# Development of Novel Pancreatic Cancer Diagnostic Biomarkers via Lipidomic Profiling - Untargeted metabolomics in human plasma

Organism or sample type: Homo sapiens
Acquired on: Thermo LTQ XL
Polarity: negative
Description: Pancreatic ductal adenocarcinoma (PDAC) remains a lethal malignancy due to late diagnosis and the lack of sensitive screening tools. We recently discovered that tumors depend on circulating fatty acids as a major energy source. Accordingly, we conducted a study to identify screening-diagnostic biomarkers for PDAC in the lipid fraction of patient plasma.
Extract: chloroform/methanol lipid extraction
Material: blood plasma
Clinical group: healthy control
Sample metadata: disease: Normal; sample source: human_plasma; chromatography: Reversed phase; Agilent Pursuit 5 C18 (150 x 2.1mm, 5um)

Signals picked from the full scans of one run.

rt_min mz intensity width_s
2.02 164.836 9.4e4 4
2.06 164.907 1.1e5 6
2.07 329.151 2.9e5 9
2.07 331.148 8.7e4 3
2.08 293.174 8.7e5 9
2.10 191.107 2.3e5 8
2.10 351.133 1.5e5 7
2.15 89.024 1.1e5 13
2.21 104.954 1.8e5 80
2.23 390.238 2.0e5 8
2.24 426.215 1.5e5 7
2.43 170.944 2.1e5 58
2.43 174.955 2.1e5 63
2.43 168.989 1.7e5 93
2.43 164.927 1.4e5 49
2.43 228.902 1.2e5 49
2.43 160.915 9.6e4 25
2.43 230.899 7.7e4 38
2.50 267.123 9.8e4 6
2.55 448.305 5.5e4 3
2.65 212.978 2.9e5 74
2.65 242.942 9.6e4 50
2.65 154.974 8.0e4 47
2.65 265.146 7.3e4 3
2.66 238.931 2.0e5 59
2.66 296.889 5.1e4 5
2.70 448.304 6.3e4 3
2.71 233.154 1.0e5 8
2.77 296.889 5.5e4 9
2.83 306.918 9.4e4 46
2.83 240.928 5.4e4 13
2.94 112.985 1.2e6 82
2.98 311.167 5.6e4 7
3.14 427.271 7.0e5 6
3.14 449.253 1.6e5 8
3.15 391.295 4.2e6 7
3.15 459.282 2.9e5 8
3.20 170.944 7.8e4 22
3.20 325.183 7.8e4 11
3.21 180.972 2.7e5 80
3.21 306.918 7.5e4 21
3.21 242.943 6.8e4 21
3.27 250.144 7.6e5 6
3.27 437.289 5.2e4 3
3.28 376.224 7.0e4 5
3.31 240.928 3.9e4 12
3.37 323.170 2.8e5 5
3.37 313.141 1.9e5 5
3.38 277.165 7.9e4 5
3.38 315.138 6.7e4 4
3.42 339.198 6.8e4 14
3.48 316.946 1.2e5 33
3.48 384.933 4.4e4 14
3.49 248.959 2.7e5 69
3.53 485.280 5.8e4 16
3.56 512.297 3.1e5 5
3.57 586.312 1.0e5 6
3.57 502.268 3.7e4 3
3.61 562.312 8.2e4 5
3.64 384.933 3.6e4 4
3.68 473.281 2.8e5 5
3.70 538.313 4.9e5 6
3.70 378.240 2.5e5 5
3.70 606.300 4.5e4 3
3.70 528.284 4.0e4 3
3.71 157.011 5.4e4 34
3.78 249.148 9.3e4 5
3.80 612.328 2.1e5 5
3.81 349.240 7.0e4 4
3.84 588.327 4.2e5 5
3.84 524.276 2.6e5 5
3.84 526.312 1.1e5 5
3.85 500.275 2.3e5 5
3.86 218.971 3.6e4 14
3.88 564.328 1.9e6 5
3.88 554.300 8.0e4 6
3.89 632.315 5.3e4 5
3.90 476.276 5.1e5 4
3.92 89.024 3.2e4 4
3.94 346.175 7.0e4 4
3.96 532.296 3.8e4 12
3.97 530.299 1.3e5 14
3.97 608.315 1.0e5 8
3.97 379.232 9.5e4 4
3.97 614.343 4.0e4 4
4.00 180.972 7.3e4 8
4.00 248.959 6.8e4 4
4.00 157.011 4.5e4 8
4.02 566.344 1.2e5 4
4.02 590.343 9.1e4 4
4.04 271.227 3.8e4 4
4.04 531.303 3.1e4 12
4.06 154.974 6.5e4 10
4.07 128.975 5.2e4 3
4.07 115.168 2.8e4 3
4.07 145.759 2.4e4 3
4.08 540.328 4.3e6 7
4.08 102.976 1.0e5 4
4.09 452.276 4.3e5 5
4.09 480.308 6.6e4 8
4.13 608.315 5.8e4 3
4.14 339.231 9.5e4 4
4.14 218.971 4.2e4 6
4.17 566.343 1.6e6 5
4.17 297.242 7.1e4 4
4.17 556.315 6.8e4 6
4.18 478.292 1.8e5 5
4.20 301.216 8.2e4 3
4.20 634.331 7.1e4 6
4.22 271.227 5.5e5 4
4.22 339.214 1.3e5 4
4.25 277.216 5.2e4 3
4.27 524.334 1.9e5 5
4.27 436.281 1.5e5 5
4.29 465.339 7.0e4 8
4.30 157.011 6.5e4 12
4.32 554.344 2.3e5 6
4.32 297.242 3.9e4 3
4.34 112.985 6.7e5 19
4.34 102.957 5.5e4 9
4.35 462.297 5.9e4 3
4.36 526.349 1.8e5 5
4.36 248.959 1.6e5 12
4.36 180.972 1.3e5 17
4.36 316.946 6.9e4 10
4.37 479.354 1.0e5 7
4.41 327.232 8.6e5 4
4.41 395.218 1.1e5 4
4.41 745.606 9.3e4 8
4.41 509.328 4.8e4 3
4.42 636.346 4.7e4 4
4.44 552.364 7.1e4 4
4.47 533.289 9.4e4 2
4.47 659.547 7.7e4 6
4.47 735.577 4.9e4 6
4.48 465.302 2.6e6 5
4.49 303.232 2.8e5 5
4.49 493.370 9.3e4 3
4.49 343.993 8.2e4 14
4.50 669.576 1.1e5 9
4.51 445.330 1.1e5 4
4.51 439.377 1.0e5 3
4.52 279.232 8.7e5 3
4.52 363.208 3.1e5 4
4.52 299.258 1.8e5 3
4.52 389.207 1.4e5 4
4.52 453.205 8.2e4 3
4.54 568.359 9.2e5 8
4.54 480.307 6.3e5 4
4.59 558.330 5.0e4 6
4.60 636.346 5.1e4 6
4.63 479.317 9.7e4 7
4.66 157.011 4.9e4 7
4.66 507.385 3.0e4 4
4.68 102.957 5.5e4 5
4.68 238.931 3.6e4 3
4.73 299.258 2.2e5 6
4.73 327.289 6.1e4 7
4.74 464.312 2.5e5 4
4.74 580.336 8.3e4 3
4.74 341.268 6.9e4 3
4.75 441.393 3.7e5 4
4.75 255.232 1.3e5 5
4.75 593.476 8.1e4 5
4.76 384.934 9.2e4 12
4.77 493.333 2.5e5 6
4.77 365.207 8.6e4 4
4.83 112.985 2.0e6 10
4.84 281.247 4.3e5 4
4.84 180.972 4.1e5 12
4.84 421.367 1.7e5 4
4.84 409.367 1.4e5 4
4.84 393.276 1.1e5 9
4.84 391.223 1.0e5 6
4.84 187.006 1.0e5 12
4.84 447.346 9.6e4 10
4.84 327.253 8.0e4 2
4.84 449.362 7.8e4 7
4.85 248.959 4.9e5 12
4.85 316.946 2.6e5 12
4.85 425.362 1.1e5 4
4.85 595.491 6.7e4 4
4.87 397.367 2.6e5 4
4.88 334.250 1.6e5 4
4.88 344.279 1.2e5 4
4.91 404.300 4.9e4 3
4.92 157.011 5.8e4 4
4.92 102.957 5.7e4 7
4.92 238.930 3.5e4 5
4.98 377.292 8.0e4 5
4.98 387.321 5.0e4 4
5.00 299.232 6.9e4 4
5.01 346.175 1.1e6 5
5.01 564.341 7.4e5 5
5.02 857.513 1.8e5 6
5.06 833.514 1.5e5 6
5.07 883.528 4.8e4 6
5.09 409.309 3.1e4 2
5.10 411.382 6.9e4 5
5.12 859.529 4.1e4 8
